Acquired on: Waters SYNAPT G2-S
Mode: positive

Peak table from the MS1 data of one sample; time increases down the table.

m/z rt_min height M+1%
126.055 1.16 3.5e3 -
198.124 1.16 1.8e3 -
208.099 1.16 1.6e3 -
167.032 1.16 1.4e3 -
260.197 1.16 1.2e3 -
186.056 1.16 5.7e2 -
273.094 1.16 4.9e2 -
212.128 1.16 4.7e2 -
199.108 1.18 7.1e3 -
148.040 1.18 6.1e3 -
115.087 1.18 3.1e3 -
230.139 1.18 3.0e3 17
193.099 1.18 2.9e3 -
375.115 1.18 1.7e3 -
129.103 1.18 1.6e3 -
179.082 1.18 1.5e3 -
243.145 1.18 1.1e3 -
212.054 1.18 9.8e2 -
139.087 1.18 9.8e2 -
449.230 1.18 8.1e2 -
316.137 1.18 7.3e2 -
265.083 1.18 6.7e2 -
155.118 1.18 6.5e2 -
203.049 1.18 4.6e2 -
311.133 1.18 3.6e2 -
157.097 1.20 7.3e3 -
160.097 1.20 6.5e3 -
175.108 1.20 5.9e3 -
215.139 1.20 5.6e3 13
209.128 1.20 5.3e3 -
258.134 1.20 4.5e3 23
382.150 1.20 3.5e3 22
313.150 1.20 3.2e3 -
255.074 1.20 2.6e3 -
158.118 1.20 2.2e3 -
347.156 1.20 1.6e3 -
146.060 1.20 1.6e3 -
242.113 1.20 1.5e3 -
171.113 1.20 1.5e3 -
432.151 1.20 1.5e3 -
